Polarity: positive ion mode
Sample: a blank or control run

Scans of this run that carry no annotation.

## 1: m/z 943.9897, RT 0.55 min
         m/z    Rel. Int.
    292.8501           76
    321.9059           63
    326.8693           97
    326.9330          127
    450.9234           85
    455.8771           59
    457.0247           55
    460.9860           85
    482.1168           59
    567.7026          114
    574.8757           63
    682.7930           89
    727.3788           68
    764.5235           72
    814.6600           51
    903.3369           59
    922.0141           59
    943.9958          999

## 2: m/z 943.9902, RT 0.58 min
         m/z    Rel. Int.
    164.9182           57
    185.0433           61
    311.8792          107
    374.8790           54
    408.7840           79
    574.8534           75
    578.7562           54
    602.6338           61
    635.6818           68
    686.8430           82
    712.8949           57
    721.5535           57
    732.5353           64
    762.9070           50
    783.7189           39
    791.5000           39
    829.6261           43
    943.9872          999

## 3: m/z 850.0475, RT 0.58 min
         m/z    Rel. Int.
    185.9446           94
    187.9474           62
    193.9931           60
    196.9617           51
    210.9222          129
    212.9048           75
    221.9379           51
    244.9279           92
    245.9392          133
    246.9237          101
    307.9849           52
    319.9328          103
    359.9438           54
    361.9672           82
    543.9653          144
    563.9694           62
    655.9778           97
    675.9775          240
    807.9993          999
    808.9001           60
    809.0060          184
    850.0480          131

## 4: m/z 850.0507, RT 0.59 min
         m/z    Rel. Int.
    185.9438           41
    228.9096           65
    236.9556           42
    243.9427           94
    245.9384           51
    246.9227           62
    247.9330           40
    248.9146           58
    266.9314           53
    297.9308           47
    299.9243           52
    543.9482           65
    563.9584           66
    655.9731           66
    675.9842          194
    693.9913           53
    709.5135           41
    807.8917           60
    807.9995          999
    808.9912          181
    809.0384          115
    850.0494          103

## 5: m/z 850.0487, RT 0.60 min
         m/z    Rel. Int.
    212.9178           50
    232.9150           42
    245.9349          126
    246.9167           33
    247.9277           41
    248.9176           71
    297.9349           39
    319.9294           64
    411.9404           36
    543.9611           89
    583.9777           30
    655.9754           38
    675.9684           73
    693.9888           42
    807.0724           30
    808.0035          999
    808.1184           33
    809.0029          212
    850.0485          211

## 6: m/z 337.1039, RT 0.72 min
         m/z    Rel. Int.
    149.1307           57
    163.9042           45
    168.9342           85
    172.0994           77
    207.0538           40
    243.0180           50
    244.9185           47
    255.9291           47
    335.1489           40
    335.2334           52
    337.1010          999

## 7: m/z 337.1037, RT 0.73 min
         m/z    Rel. Int.
     83.0090           34
    143.1069           43
    207.0273           41
    209.0735           34
    215.9777           35
    226.0401           32
    235.0377           28
    271.8434           37
    319.2889           31
    331.2245           23
    332.9316           51
    337.1055          999

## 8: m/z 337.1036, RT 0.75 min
         m/z    Rel. Int.
    109.0219           61
    110.0204           75
    159.1131           87
    191.0660           67
    210.0847          105
    212.8985          113
    236.9904           55
    237.0629           73
    239.0877           58
    275.0832           75
    278.2573           49
    296.9187           75
    337.1052          999

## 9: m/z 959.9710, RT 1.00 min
         m/z    Rel. Int.
    247.9295           98
    292.9431          103
    339.8797          107
    357.9130          126
    409.8168          121
    428.0153          126
    430.8908           89
    453.7806          126
    536.9645          103
    550.0438           93
    562.7629           79
    575.8347          107
    579.9500           79
    693.9206           84
    713.9655          215
    761.4926           89
    774.8668          121
    794.6240          103
    872.0139           84
    898.0867           84
    941.4930           93
    957.9910          999

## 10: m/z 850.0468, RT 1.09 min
         m/z    Rel. Int.
    182.9743           34
    187.9411           33
    208.9199           42
    212.9127           32
    228.9040           51
    243.9405           95
    245.9364          201
    246.9181           68
    248.9090           35
    255.9455           37
    266.9246           42
    299.9258           33
    317.9364           39
    337.9467           45
    543.9466           65
    583.9864           62
    655.9880           43
    675.9882          164
    807.9979          999
    809.0001          196
    810.0157           34
    850.0450          190

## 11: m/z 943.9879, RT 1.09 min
         m/z    Rel. Int.
    314.9869           52
    337.9888           88
    370.9843           56
    387.9355           44
    445.1989           56
    514.8694           48
    600.8552           84
    603.7662           80
    612.6066           80
    644.0269          107
    651.8362           64
    684.7568          100
    763.7068           48
    810.5559           76
    814.5693           44
    872.1376           68
    943.9902          999

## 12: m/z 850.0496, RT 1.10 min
         m/z    Rel. Int.
    175.9867           30
    243.9380           43
    245.9358           83
    255.9236           37
    319.9429           79
    357.9512           31
    432.8195           38
    451.9532           87
    523.9597           30
    543.9529           51
    583.9557           42
    675.9840          105
    807.9990          999
    809.0082          184
    810.0114           34

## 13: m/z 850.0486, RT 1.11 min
         m/z    Rel. Int.
    175.9874           34
    227.9280           49
    244.9205           32
    245.9391          155
    246.9209           39
    317.9379           40
    411.9346           39
    451.9504           34
    543.9764           38
    583.9691           34
    655.9838           35
    675.9888           68
    676.9791           36
    693.9875           43
    808.0015          999
    809.0038          124
    810.0065           48
    850.0524          130

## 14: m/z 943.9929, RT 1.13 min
         m/z    Rel. Int.
    174.9895           98
    340.0543           84
    342.8666           33
    346.8313           61
    403.0281           45
    416.7733           70
    457.9575           36
    499.7839          100
    505.8328           39
    608.6993           39
    763.5975           36
    767.9659           70
    789.9803          123
    940.9006           45
    943.9891          999

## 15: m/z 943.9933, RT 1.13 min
         m/z    Rel. Int.
     98.9138           29
    188.0738           36
    226.9520           42
    247.9332           31
    379.9917           21
    384.0590           28
    535.9514           23
    585.0637           21
    665.5887           28
    776.0463           20
    789.9769           26
    795.5800           23
    806.6789           46
    809.8099           23
    872.5236           18
    922.0671           41
    941.0024           36
    943.9934          999

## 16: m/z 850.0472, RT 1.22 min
         m/z    Rel. Int.
    245.9396           32
    451.9451           34
    543.9623           32
    675.9837           47
    807.9996          999
    809.0094          141
    850.0513          115

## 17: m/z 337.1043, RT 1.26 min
         m/z    Rel. Int.
    101.0591           57
    131.0048           55
    134.9898           36
    197.0699           79
    235.0905           41
    239.0874           43
    257.1116           46
    311.1486           50
    335.1793           72
    337.1038          999

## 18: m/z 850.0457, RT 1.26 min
         m/z    Rel. Int.
    225.9301           53
    227.9264           94
    243.9401           58
    244.9223           58
    245.9375           96
    246.9192          103
    246.9431           54
    248.9129           69
    299.9222           75
    317.9457           51
    319.9299          100
    359.9440           50
    563.9695           75
    585.0041           69
    635.9631           49
    655.9911           64
    675.9836          139
    676.9815           50
    693.9909           97
    808.0005          999
    809.0060          165
    850.0415          151

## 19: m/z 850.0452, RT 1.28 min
         m/z    Rel. Int.
    153.0021           73
    175.9857           85
    182.9717          100
    185.9434          117
    231.9619           43
    243.9446          132
    245.9371          143
    246.9298           79
    247.9272           61
    250.9103           76
    299.9258          120
    319.9304           55
    543.9554           62
    563.9542           85
    655.9788           71
    675.9792          167
    676.9896           44
    695.9544           44
    807.0389           71
    807.9952          999
    809.0093          202
    810.0041           96

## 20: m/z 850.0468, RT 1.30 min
         m/z    Rel. Int.
    245.9386          126
    246.9163           31
    247.9320           33
    431.9507           42
    451.9473           35
    651.8864           30
    675.9847          120
    807.9985          999
    809.0056          104
    850.0519           57

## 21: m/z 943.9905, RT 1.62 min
         m/z    Rel. Int.
     80.9516           61
    306.3670           40
    323.9083           30
    324.9757           36
    389.9012           71
    396.8541           32
    398.8876           22
    421.3218           50
    577.6342           28
    584.6688           44
    595.7988           52
    604.7704           22
    682.6691           32
    770.9873           34
    789.9736           46
    790.4871           28
    806.8381           57
    943.9886          999

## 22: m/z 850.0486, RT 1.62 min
         m/z    Rel. Int.
    155.0011           51
    175.9873           84
    212.9126          104
    217.9635           45
    245.9344          180
    245.9637           45
    246.9206          111
    247.9379           66
    248.9140           74
    251.1211           51
    266.9315           45
    319.9309          104
    451.9522           74
    523.9648           91
    563.9683          133
    614.9312           45
    675.9784          174
    740.9745           52
    807.9988          999
    809.0075          307
    810.0074           51
    850.0373           62

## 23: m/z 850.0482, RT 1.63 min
         m/z    Rel. Int.
    141.0226           71
    174.0113           48
    207.9221           43
    209.9359           45
    212.9100           45
    228.9156           40
    245.9083           46
    245.9381          145
    246.9126           54
    248.9188           74
    274.9601           57
    299.9250           85
    319.9335           52
    330.0015           52
    413.9618           38
    423.8916           51
    431.9626           49
    563.9677          250
    655.9711           51
    675.9854          174
    808.0005          999
    809.0016          115

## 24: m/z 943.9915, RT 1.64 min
         m/z    Rel. Int.
    148.9009          104
    316.9171           42
    390.7660           45
    404.8003           56
    416.6924           59
    506.2560           62
    507.4869           68
    516.7461           62
    536.5463           62
    538.8531           59
    544.7899           62
    699.6758           42
    709.8114           48
    730.5907           45
    745.7571           42
    789.9899           42
    791.7496           51
    839.8070           36
    907.0556           51
    943.9865          999

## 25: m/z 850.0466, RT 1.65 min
         m/z    Rel. Int.
    164.9605           76
    203.9511           47
    212.9153           62
    228.9140           83
    236.9620          121
    245.9361          148
    247.9317          125
    248.9140           85
    254.9731           85
    268.8711           51
    339.9429           71
    431.9470           60
    451.9510           78
    523.9591           71
    543.9608           65
    561.9745           81
    655.9645          119
    675.9983           78
    807.9974          999
    809.0040          230
    810.0113           81
    850.0347           60

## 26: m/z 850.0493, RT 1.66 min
         m/z    Rel. Int.
    153.0027           69
    166.0272           59
    168.1189           73
    175.9862           74
    182.9738           99
    228.9091           87
    230.9222           81
    243.9425           92
    245.9397          242
    246.9195          100
    247.9303           62
    319.9323           80
    358.9283           54
    411.9411           52
    471.9635           52
    563.9657           85
    675.9778          306
    694.0168           62
    696.9957           61
    808.0020          999
    809.0052          336
    810.0035           74

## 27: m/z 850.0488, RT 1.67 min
         m/z    Rel. Int.
    167.9379           61
    212.9196           54
    228.9142           40
    243.9428           73
    245.9293           69
    297.9415           31
    299.9232           50
    299.9387           52
    319.9324           41
    357.9561           32
    523.9569           32
    583.9804           34
    675.9899           60
    808.0027          999
    808.9987          204
    850.0576          132

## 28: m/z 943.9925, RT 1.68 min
         m/z    Rel. Int.
    217.0873           72
    232.9040           78
    292.8716           78
    400.1277           98
    432.9435           81
    464.8105           59
    476.8094           55
    480.8533           52
    632.7997           36
    647.7731           39
    648.7941           39
    721.7169           75
    724.6519           36
    769.9689           36
    776.9725           81
    814.8691           39
    837.4133           49
    883.7238           75
    883.8467           39
    897.7114           36
    941.0059           49
    943.9919          999

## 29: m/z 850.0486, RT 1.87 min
         m/z    Rel. Int.
    112.9705           39
    182.9676           76
    212.9107           58
    219.9557           49
    227.9684           42
    245.9400          169
    247.9286           46
    248.9120           46
    276.9891           43
    277.9187           40
    319.9315           99
    411.9333           52
    431.9501           90
    454.9633           40
    563.9694           49
    655.9737          119
    807.9066           46
    808.0016          999
    808.9951          227
    810.0307           43
    812.5283           49
    850.0443          179

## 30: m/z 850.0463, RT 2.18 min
         m/z    Rel. Int.
    185.9491           49
    245.9378          113
    246.9223           61
    317.9438           36
    675.9844           58
    693.9857           32
    807.9072           32
    808.0006          999
    809.0024          215
    850.0515          109

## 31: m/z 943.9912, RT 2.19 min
         m/z    Rel. Int.
    149.1028           85
    187.0443          128
    213.0537          116
    350.9696           85
    369.0217           46
    408.8871           97
    471.7990           93
    483.7324           85
    498.9672          124
    510.8172           43
    558.9683           74
    574.6232           50
    581.0347           97
    629.7982          101
    639.9529           93
    678.7911           62
    766.5778           70
    768.9082           54
    771.2934           66
    774.0987           62
    942.4641          116
    943.9870          999

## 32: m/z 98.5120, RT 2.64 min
         m/z    Rel. Int.
     87.0029          999
     96.0106          879

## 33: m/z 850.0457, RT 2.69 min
         m/z    Rel. Int.
    135.9876           36
    175.9893           43
    236.9744           37
    243.9332           32
    245.9367          158
    247.9298           37
    258.9628           35
    299.9250           55
    319.9296           35
    431.9325           34
    543.9647           36
    563.9697           51
    807.8331           39
    807.9999          999
    808.0955           38
    809.0015          183
    809.9917           39
    850.0490          133

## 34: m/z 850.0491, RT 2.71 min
         m/z    Rel. Int.
    175.9799           33
    183.9496           37
    245.9406           47
    246.9171           47
    247.9417           33
    319.9411           41
    563.9583           80
    675.9777           85
    676.9976           32
    808.0005          999
    809.0067          178
    827.0926           31
    850.0457          177

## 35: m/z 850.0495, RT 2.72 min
         m/z    Rel. Int.
    185.9463           32
    212.8481           31
    212.9139           32
    230.9179           42
    232.9373           48
    245.9341           80
    246.9207           44
    254.9649           35
    523.9659           37
    563.9688           33
    655.9723           51
    675.9592           48
    807.9988          999
    809.0153          115
    813.3627           45
    820.4094           36
    836.9797           35
    837.8948           53
    850.0502          100

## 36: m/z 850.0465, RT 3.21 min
         m/z    Rel. Int.
    153.0078           36
    175.9839           36
    214.9578           43
    225.9284           35
    243.9433           33
    245.9223           40
    246.9238           34
    299.9256           54
    317.9185           33
    319.9312           36
    431.9448           31
    543.9598           36
    675.9764           58
    693.9882           83
    695.9913           55
    807.9974          999
    808.9949          163
    810.0066           47
    850.0530          116

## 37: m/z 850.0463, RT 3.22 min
         m/z    Rel. Int.
    228.9337           43
    229.9471           33
    243.9365           36
    245.9373          147
    246.9295           44
    247.9268           39
    248.9112           44
    340.9234           35
    494.8795           31
    511.8441           37
    543.9557           54
    658.8655           32
    675.9857           89
    695.9791           39
    767.2178           33
    808.0020          999
    809.0043          132

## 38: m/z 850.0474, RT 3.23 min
         m/z    Rel. Int.
    153.9853           43
    165.9431           49
    234.9640           57
    236.9623           64
    243.9382           50
    245.9362           78
    246.9200           67
    248.9133           45
    254.9674           35
    266.9249           61
    299.9273           51
    563.9734           49
    675.9797          109
    759.0193           54
    775.7568           55
    795.3357           43
    807.9979          999
    809.0031          242
    827.6298           43
    827.7026           47
    837.4818           53
    850.0483          122

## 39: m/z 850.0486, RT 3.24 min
         m/z    Rel. Int.
    153.0046           32
    223.1660           31
    234.9624           40
    243.9404           40
    245.9402           37
    266.9250           43
    339.9475           34
    359.0298           34
    451.9445           56
    675.9792          118
    808.0027          999
    809.0082          153
    810.0016           32
    850.0433          115

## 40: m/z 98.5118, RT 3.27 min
         m/z    Rel. Int.
     77.9996           82
     87.0040          999
     88.0059          149
     95.0104          145
     96.0088          585
     97.0097          112

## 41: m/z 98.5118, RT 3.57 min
         m/z    Rel. Int.
     79.1038          146
     87.0037          999
     96.0103          415

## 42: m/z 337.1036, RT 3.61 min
         m/z    Rel. Int.
     85.0226           43
    147.0866           43
    220.1080           40
    232.1642           59
    234.0088           64
    237.1112           50
    255.2176           64
    261.1949           50
    277.1327           26
    285.1879           71
    294.8285           45
    306.0032           28
    315.0384           62
    335.1125           64
    335.1878           47
    335.2231           71
    337.1036          999

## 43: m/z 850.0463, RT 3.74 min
         m/z    Rel. Int.
    162.9590           39
    206.9954           57
    225.9781           40
    232.9252           43
    245.9329          100
    246.9272           49
    247.8530           51
    247.9262           36
    248.9284           35
    323.9261           39
    329.9810           35
    369.4527           42
    451.9791           35
    463.2777           39
    563.9664           91
    655.9925           46
    675.9763          234
    807.9982          999
    808.9899          107
    809.0267           71
    836.0184           40
    850.0496           68

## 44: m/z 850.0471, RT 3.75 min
         m/z    Rel. Int.
     84.0809           50
    165.9398           65
    175.9883           70
    183.9571           50
    193.0009           51
    212.9118           55
    226.9125           47
    243.9455          121
    245.9364          206
    246.9187          132
    248.9346           70
    320.9165          105
    349.9882           78
    543.9751           55
    563.9719           50
    603.2933           52
    675.9752          153
    693.9924           52
    807.9997          999
    809.0139          159
    810.0095           84
    850.0458           67

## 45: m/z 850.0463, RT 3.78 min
         m/z    Rel. Int.
    181.1004           42
    225.9278           42
    227.9227           69
    243.9387          106
    244.9254           67
    245.9391          112
    248.9133           69
    265.0176           41
    357.9663           51
    451.9534           41
    491.9124           44
    543.9522           58
    563.9631           89
    564.9755           41
    589.2719           48
    655.9552           59
    675.9725           86
    768.9418           42
    808.0028          999
    808.9991          156
    810.0089           51
    850.0408           75

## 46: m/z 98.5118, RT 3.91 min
         m/z    Rel. Int.
     87.0049          999
     96.0102          234
     97.0090          104

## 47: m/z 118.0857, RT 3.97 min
         m/z    Rel. Int.
     85.0226          101
     94.0226           59
     94.9445           56
    100.1071           70
    103.9550           97
    104.9774          125
    105.0023          108
    105.1185           66
    106.0349          143
    107.0200           94
    118.0873          999

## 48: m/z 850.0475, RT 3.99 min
         m/z    Rel. Int.
    119.0839          135
    135.0794           43
    147.0662           36
    246.9239           52
    281.1425           49
    415.2108          141
    416.2124           49
    432.2342           31
    437.1949          999
    438.1989          210
    439.2129           36
    655.9584           36
    675.9859           60
    694.0039           33
    807.9999          343

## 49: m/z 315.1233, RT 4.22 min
         m/z    Rel. Int.
    105.0351          280
    149.0304           63
    149.0597          999
    150.0602           69
    159.0025          126
    174.9076           76
    207.0489           47
    254.9786           35
    306.8804           60
    313.1725           44

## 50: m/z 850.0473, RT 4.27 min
         m/z    Rel. Int.
    185.9565           98
    205.1238           80
    212.9147          171
    215.9671           58
    222.9472           60
    227.9257           92
    230.9312           60
    243.9402           66
    245.9368          289
    246.9244          170
    269.9402           72
    271.9382           60
    411.9188           66
    452.9576           82
    460.9763           74
    541.7205           58
    543.9526           96
    563.9623           64
    655.9993           86
    675.9817          122
    807.9999          999
    809.0067          142

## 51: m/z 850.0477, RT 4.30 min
         m/z    Rel. Int.
    167.9360           63
    214.9568           59
    224.9482           63
    234.9652           70
    236.9585           61
    243.9374          155
    245.9389          286
    248.9135           75
    283.0152           61
    314.0735           56
    319.9332          143
    355.0487           63
    451.9497           89
    460.9854           80
    471.9615           63
    544.0021           66
    563.9528           91
    635.9418           68
    675.9816          206
    808.0033          999
    809.0007          300
    810.0150           56

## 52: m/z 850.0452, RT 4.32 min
         m/z    Rel. Int.
    139.0165           34
    153.9150           36
    183.9540           31
    222.0021           31
    227.9254           86
    236.9729           32
    243.9413           57
    245.9384           81
    248.9196           34
    349.2004           42
    350.1998           40
    359.9435           38
    440.9949           47
    523.9526           46
    563.9619           49
    675.9773          109
    807.9957          999
    808.9979          159

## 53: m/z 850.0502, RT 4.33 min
         m/z    Rel. Int.
    232.9232           67
    233.9779           44
    234.9698           31
    245.9334           60
    246.9260          110
    248.8832           31
    248.9182           36
    263.9419           41
    320.9073           38
    360.9288           33
    375.1394           42
    452.9577           41
    543.9567           37
    675.9932           33
    676.0211           35
    747.6202           36
    808.0036          999
    809.0078          196
    809.9903           41
    826.7433           33
    847.2816           41
    850.0534          185

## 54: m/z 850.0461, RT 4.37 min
         m/z    Rel. Int.
    175.9838           52
    185.9499           47
    212.9220           39
    243.9444           82
    245.9361          101
    299.9215           73
    317.9369           73
    319.9288           97
    348.9738           40
    402.8787           43
    431.9471           39
    543.9575           54
    563.9619           39
    655.9774           57
    675.9796           71
    694.0102           59
    807.9997          999
    808.0723           66
    808.9922          110
    809.9996           52
    846.1756           53
    850.0345           66

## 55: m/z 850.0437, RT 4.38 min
         m/z    Rel. Int.
    165.9396           61
    185.9531           65
    235.9717           67
    245.9390          163
    246.9231           73
    247.9330           60
    248.9142           86
    299.9277           92
    357.9569           77
    388.9809           81
    541.2501           56
    543.9595          106
    583.9805           60
    656.9817           60
    675.9792          108
    693.9888           67
    695.9804           81
    790.0003           69
    807.9988          999
    809.0045          179
    810.0198           61
    844.8923           58

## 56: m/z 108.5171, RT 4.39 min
         m/z    Rel. Int.
     78.0066          135
     87.0027          999
     91.9020           67
     94.0259          139
     95.0109          226
     96.0085          956
    105.0134          106
    106.0162          178

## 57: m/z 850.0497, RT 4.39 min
         m/z    Rel. Int.
    185.9464           83
    243.9408           85
    245.9353          155
    254.9676           41
    266.9265           42
    289.8678           65
    297.9321           60
    344.9243           54
    451.9596           41
    500.9811           57
    523.9466           55
    543.9557          102
    563.9643           55
    577.9763           46
    583.9658           62
    675.9941           67
    795.3669           60
    807.9977          999
    809.0031          172
    810.0075           67
    847.0298           85
    850.0526           86

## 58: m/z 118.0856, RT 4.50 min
         m/z    Rel. Int.
    115.5408           73
    118.0846          999

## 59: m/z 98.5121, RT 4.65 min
         m/z    Rel. Int.
     82.9956           95
     87.0034          999
     96.0103          245

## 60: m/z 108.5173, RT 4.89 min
         m/z    Rel. Int.
     77.9973          143
     86.0059          172
     87.0043          699
     96.0086          999
     97.0269          167
     99.9474           89
    106.0144          167
